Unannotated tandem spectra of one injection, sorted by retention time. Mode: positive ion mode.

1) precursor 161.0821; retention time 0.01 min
54.035=7 67.030=5 68.050=41 69.045=8 79.029=11 92.050=4 93.045=60 94.041=4 95.061=29 96.045=21 107.061=4 108.057=4 111.056=5 119.061=15 120.056=80 121.064=33 134.071=16 161.082=100

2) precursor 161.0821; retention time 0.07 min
54.035=11 57.045=5 68.050=25 69.053=5 79.030=8 92.050=7 93.045=56 94.054=6 95.061=12 96.045=25 105.070=5 107.061=6 119.060=8 120.056=86 121.063=28 134.071=8 161.082=100

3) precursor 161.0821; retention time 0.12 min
54.034=6 66.034=5 68.050=33 69.045=8 79.030=9 85.093=5 93.045=64 95.061=17 96.045=25 108.056=4 111.056=4 119.060=21 120.056=67 121.064=28 134.071=17 142.912=5 145.861=5 161.082=100

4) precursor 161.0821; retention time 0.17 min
54.034=5 67.030=7 68.050=33 69.045=6 71.944=5 79.029=10 92.050=5 93.045=71 95.061=21 96.045=24 107.060=4 108.055=5 111.056=6 119.060=23 120.056=90 121.064=34 134.071=23 161.082=100

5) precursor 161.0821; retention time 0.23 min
54.034=12 57.045=3 66.034=4 68.050=31 69.045=14 79.030=11 92.050=7 93.045=59 95.061=17 96.045=18 111.055=6 119.060=17 120.056=71 121.064=29 134.071=17 138.174=3 161.082=100

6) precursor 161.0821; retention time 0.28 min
54.035=12 59.034=5 66.035=5 67.030=7 68.050=30 69.045=10 75.102=5 79.030=14 93.045=81 94.053=8 95.061=24 96.045=29 111.989=5 119.061=24 120.056=81 121.064=33 134.071=12 161.082=100

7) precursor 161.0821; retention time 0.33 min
54.034=8 66.034=4 68.050=37 79.030=8 92.050=7 93.045=67 94.040=4 95.061=19 96.045=27 111.055=6 119.060=17 120.056=69 121.063=19 134.071=15 161.082=100

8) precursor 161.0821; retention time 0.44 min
54.035=6 60.023=4 67.015=4 68.050=41 69.045=7 79.030=5 80.050=6 93.045=58 95.061=20 96.045=31 111.055=6 119.061=24 120.056=76 121.064=27 134.071=16 161.082=100

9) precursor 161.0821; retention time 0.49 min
54.034=12 66.034=3 68.050=25 69.045=4 79.030=16 79.042=4 80.050=4 92.050=6 93.045=68 95.061=21 96.045=16 108.056=7 111.055=6 119.060=27 120.056=86 121.064=28 134.071=19 161.082=100

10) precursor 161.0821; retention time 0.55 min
54.034=13 66.034=4 68.050=35 69.045=4 79.030=12 92.050=12 93.045=75 95.060=22 96.045=20 107.061=5 108.056=5 111.055=5 119.061=13 120.056=74 121.064=28 134.072=17 134.830=3 161.082=100

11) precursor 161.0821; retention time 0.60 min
54.035=9 67.030=4 68.050=36 79.029=7 87.868=4 92.050=8 93.045=64 95.061=17 96.045=15 107.061=5 108.056=6 119.061=16 120.056=69 121.064=29 134.071=20 161.082=100

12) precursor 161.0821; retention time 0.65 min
54.034=19 65.036=9 65.039=10 67.030=8 68.050=37 69.045=7 79.030=5 92.050=5 93.045=75 94.054=4 95.061=26 96.045=33 107.060=4 119.060=22 120.056=100 121.063=27 134.071=20 161.082=99

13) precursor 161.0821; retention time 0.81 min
54.034=9 68.050=35 69.045=7 79.029=22 92.050=7 93.045=55 95.061=16 96.045=16 105.070=25 107.060=6 111.055=8 119.060=18 119.085=19 120.056=84 121.064=42 133.101=8 134.071=20 161.082=100

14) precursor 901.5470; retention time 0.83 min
69.070=5 473.191=5 499.212=23 500.223=4 501.227=4 517.223=22 518.228=6 527.207=6 529.223=23 530.226=5 535.234=5 545.218=100 546.222=23 555.203=8 563.228=5 573.213=27 574.217=7 605.239=11

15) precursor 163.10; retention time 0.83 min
71.941=2 72.938=28 84.960=13 90.948=10 99.948=2 112.967=5 113.964=100 115.943=2 131.974=26

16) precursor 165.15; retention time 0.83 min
62.019=5 72.938=5 79.022=13 84.946=4 98.962=2 102.957=4 113.964=10 114.966=3 114.986=10 115.964=100 116.972=26 123.991=10 131.974=2 133.975=15 150.951=6

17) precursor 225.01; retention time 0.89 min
55.935=11 61.011=22 62.019=100 64.015=8 71.930=16 72.938=9 90.948=13 118.925=8 134.956=6 137.012=22 146.996=10 150.951=8 151.959=7 155.022=9 165.007=76 166.008=8 178.946=6 183.017=12

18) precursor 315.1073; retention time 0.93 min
57.034=4 61.029=6 69.034=23 79.055=21 81.034=5 84.873=4 85.029=100 91.054=5 93.909=4 97.029=20 107.049=55 109.029=5 127.039=9 135.044=99 152.069=5 195.029=8 266.786=5

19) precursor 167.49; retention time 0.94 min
61.011=28 62.019=6 62.991=17 71.930=12 72.938=10 78.014=29 79.022=58 89.940=7 90.948=18 114.986=7 116.909=20 123.992=6 134.920=100 134.956=11 143.967=7 150.951=19 152.930=40 157.011=40

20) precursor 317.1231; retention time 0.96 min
61.011=2 61.029=3 69.034=13 81.034=3 81.070=3 85.029=70 91.039=2 91.055=4 97.029=17 99.045=2 109.029=8 109.065=8 119.050=19 127.039=15 137.060=55 145.049=7 155.070=100 156.073=9

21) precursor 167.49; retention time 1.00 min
61.011=25 62.991=13 71.930=11 72.938=8 78.014=27 79.022=53 89.940=6 90.948=16 114.986=6 116.909=18 134.920=100 134.956=8 139.000=6 141.016=6 143.967=8 150.951=15 152.930=34 157.011=49

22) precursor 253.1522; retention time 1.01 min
61.011=6 62.019=1 68.943=1 78.014=1 79.022=1 148.972=1 168.121=1 172.801=1 174.951=1 178.947=1 179.954=1 192.962=12 193.964=1 194.962=1 196.956=1 215.048=1 235.144=1 253.152=100

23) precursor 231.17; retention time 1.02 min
55.055=5 83.050=2 85.980=15 101.060=4 114.092=100 115.095=5 131.118=20 213.160=13 214.144=5

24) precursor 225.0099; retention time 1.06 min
55.935=11 61.011=11 62.019=96 63.022=5 64.015=9 71.930=15 72.938=7 90.948=11 118.925=8 134.956=5 137.012=28 146.996=12 150.952=7 155.022=14 165.007=100 166.008=13 178.946=5 183.017=18

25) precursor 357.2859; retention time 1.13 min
61.011=3 96.081=13 113.108=2 114.092=87 115.095=3 131.118=37 209.165=25 226.191=8 227.175=100 228.179=7 244.202=65 245.205=2 268.887=2 322.249=13 339.275=14 340.259=33 341.262=3 357.286=58

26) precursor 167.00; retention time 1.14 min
61.011=24 62.991=9 71.930=11 72.938=8 78.014=16 79.022=51 89.940=8 90.948=16 116.909=17 134.920=100 139.000=9 141.016=11 142.967=37 143.967=11 149.023=7 150.951=8 152.930=37 157.011=74

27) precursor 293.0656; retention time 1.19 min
85.029=45 159.044=92 187.039=78 191.034=28 191.070=26 193.050=46 195.029=36 205.050=36 215.034=71 216.041=27 217.049=24 219.065=100 221.044=87 233.044=31 247.060=86 263.055=45 275.055=44 293.066=33

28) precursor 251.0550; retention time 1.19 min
119.049=7 145.028=5 147.044=13 149.060=5 162.031=4 163.039=3 173.023=8 175.039=22 177.055=36 190.026=6 191.034=25 192.040=4 205.050=100 206.053=10 218.021=3 219.029=37 233.044=72 234.048=7

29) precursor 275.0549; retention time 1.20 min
131.049=19 159.044=100 176.047=16 179.034=16 187.039=88 191.070=26 204.042=29 205.049=54 215.034=45 216.041=24 219.065=85 229.050=26 232.037=27 233.044=58 247.060=48 257.044=21 260.032=52 275.055=61

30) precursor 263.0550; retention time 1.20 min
55.019=7 147.044=20 153.055=7 175.039=34 179.070=8 189.055=14 192.042=8 193.049=10 195.029=100 202.026=11 207.065=16 217.050=25 220.037=10 227.034=12 230.021=19 235.060=17 245.044=42 263.055=11

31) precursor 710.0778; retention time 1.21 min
209.044=8 221.045=13 279.966=9 281.982=15 287.971=10 303.966=9 305.981=7 307.963=12 315.967=9 321.977=73 322.985=100 333.977=32 334.984=44 339.988=10 340.994=7 400.011=13 401.016=9 418.019=49

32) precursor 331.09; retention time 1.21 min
85.029=36 178.022=37 181.050=81 182.053=100 191.034=36 192.037=58 194.053=41 196.032=45 198.048=51 205.049=34 206.053=77 210.048=48 220.069=65 222.048=72 234.048=93 246.048=40 248.063=69 264.058=49

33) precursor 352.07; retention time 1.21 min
52.041=5 64.001=100 66.894=6 71.066=7 79.022=26 86.965=6 89.006=6 101.014=6 145.007=10 163.018=25 239.103=7 263.942=15 273.925=11

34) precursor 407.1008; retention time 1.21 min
63.998=4 79.022=100 89.060=4 98.976=3 135.821=3 167.070=39 179.059=3 181.049=5 191.033=4 209.044=6 219.065=3 230.112=6 233.045=5 247.059=4 250.232=3 263.054=5 325.021=5

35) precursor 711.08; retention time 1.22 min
209.043=11 221.044=13 280.973=9 281.981=8 282.988=8 287.972=7 307.962=11 321.977=37 322.985=100 323.987=11 333.977=16 334.985=54 335.989=10 339.988=6 340.997=8 352.996=10 401.016=8 418.020=21

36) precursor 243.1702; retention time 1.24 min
85.065=40 113.060=29 114.092=100 115.095=5 131.118=15 208.133=3

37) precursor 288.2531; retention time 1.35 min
62.061=14 69.070=8 85.065=5 102.092=100 103.095=3 123.117=4 128.107=3 184.170=3 202.180=23 288.253=37

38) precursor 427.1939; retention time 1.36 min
164.165=2 190.809=2 400.073=2 427.194=100

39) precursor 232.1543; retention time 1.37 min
55.055=6 69.070=3 83.050=3 96.081=5 101.060=4 114.092=100 115.076=4 115.095=5 132.102=17 214.144=28 215.147=3

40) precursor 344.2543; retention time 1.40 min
69.070=2 89.060=9 96.081=6 114.092=100 115.095=4 131.118=20 133.086=3 195.149=2 214.144=3 227.175=36 228.159=13 228.179=2 244.202=13 326.244=15 327.226=10

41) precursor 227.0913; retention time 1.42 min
55.018=4 65.001=4 73.029=43 100.112=8 114.091=3 123.044=11 140.047=39 141.050=3 155.070=38 156.074=3 166.008=3 167.003=9 181.049=100 181.085=4 182.053=9 209.081=13

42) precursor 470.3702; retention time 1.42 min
96.081=26 113.108=5 114.091=100 131.118=18 209.165=46 226.191=24 227.175=83 228.159=15 244.202=60 245.206=5 322.249=36 339.274=8 340.259=50 357.286=57 358.289=10 452.362=19 453.344=27 470.370=52

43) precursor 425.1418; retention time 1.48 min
63.981=14 63.984=100 115.892=6 147.911=7 293.100=28

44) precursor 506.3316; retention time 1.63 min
63.844=12 211.911=1 471.796=1 506.331=100

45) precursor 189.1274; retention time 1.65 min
79.021=8 105.070=7 119.085=16 131.085=3 133.101=8 143.085=4 144.947=15 145.101=16 147.080=10 147.117=22 156.093=31 159.117=12 161.096=3 161.133=3 171.117=73 172.120=8 174.104=10 189.127=100

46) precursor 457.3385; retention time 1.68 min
96.081=9 114.091=100 131.118=15 209.165=8 226.191=4 227.175=43 228.159=17 228.178=2 244.202=18 327.227=7 339.275=2 340.260=13 341.242=4 357.285=9 439.327=12 440.313=7

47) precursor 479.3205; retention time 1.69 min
63.886=2 63.890=12 73.903=1 219.141=1 223.106=1 382.719=1 416.780=1 450.994=1 479.320=100

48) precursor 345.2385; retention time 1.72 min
55.055=4 63.906=13 69.070=3 96.081=5 101.060=3 114.092=100 115.076=5 115.095=4 132.102=16 214.144=3 227.175=9 228.159=63 229.163=5 245.186=17 327.227=27 328.230=3

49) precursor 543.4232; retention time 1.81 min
66.018=6 114.092=100 124.837=6 227.175=12 228.159=9 242.750=6 244.203=8 296.758=6 353.011=6 473.814=7

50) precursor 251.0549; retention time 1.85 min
73.047=3 91.058=6 119.049=4 147.044=10 149.060=4 163.038=3 173.023=9 175.039=19 177.055=31 190.026=3 191.034=31 191.180=3 192.039=3 205.049=100 206.053=8 219.029=31 233.044=67 234.047=7

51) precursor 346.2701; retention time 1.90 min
57.509=6 63.870=100 71.611=7 96.774=17 102.702=7 114.091=93 126.505=7 221.828=6 228.160=7

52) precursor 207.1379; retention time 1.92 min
81.070=7 85.029=100 105.070=5 107.086=7 109.101=18 119.086=7 121.102=12 123.117=85 124.120=6 125.060=12 145.101=5 147.081=5 147.117=14 149.096=23 151.075=6 184.969=18 189.128=13 207.138=31

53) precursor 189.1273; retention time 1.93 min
69.034=4 105.070=4 119.086=12 131.085=4 133.101=3 143.085=5 144.947=5 145.101=18 147.080=9 147.117=27 156.093=27 159.116=13 161.096=4 161.132=3 171.117=71 172.120=7 174.104=11 189.127=100

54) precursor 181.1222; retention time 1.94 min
57.071=22 61.011=5 83.050=21 84.960=16 95.049=9 97.065=10 107.086=7 121.101=11 125.060=58 135.117=6 145.101=11 152.952=8 157.011=11 159.006=5 163.112=100 164.115=6 174.984=11 181.122=26

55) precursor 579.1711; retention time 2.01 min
50.926=2 71.050=22 85.029=19 287.055=100 288.057=20 456.061=2

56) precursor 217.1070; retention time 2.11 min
55.055=10 83.050=17 83.086=3 85.065=5 87.045=5 89.024=4 89.060=10 101.060=14 111.044=62 112.048=3 127.075=7 129.055=11 155.070=100 156.074=7 157.011=16 173.081=44 199.097=3 217.107=24

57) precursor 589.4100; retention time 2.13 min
588.410=100 589.412=80

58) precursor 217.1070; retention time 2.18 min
55.055=10 61.011=4 64.001=4 64.005=6 83.050=18 83.086=4 87.044=5 89.024=5 89.060=9 101.060=13 111.044=62 127.075=8 129.055=12 155.070=100 156.073=6 157.011=32 173.081=44 217.106=24

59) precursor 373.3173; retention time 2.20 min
68.012=6 70.970=5 72.994=5 105.062=5 114.091=100 199.152=5 214.094=6 225.885=7 227.175=9 244.202=9 294.955=34

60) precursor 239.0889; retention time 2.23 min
89.060=12 172.174=6 190.163=6 221.931=7 239.088=100

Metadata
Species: Euphorbiaceae
MS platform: Q-Exactive Plus
Preparation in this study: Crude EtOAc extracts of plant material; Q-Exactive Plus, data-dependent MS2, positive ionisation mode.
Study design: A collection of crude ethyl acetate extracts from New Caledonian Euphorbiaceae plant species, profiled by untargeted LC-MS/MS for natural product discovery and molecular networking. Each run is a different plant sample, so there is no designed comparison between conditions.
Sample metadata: extract: ethyl acetate; material: plant crude extract; method: Q-Exactive Plus, ddMS2, positive mode; setting: New Caledonia
Dataset: New Caledonian Euphorbiaceae part1
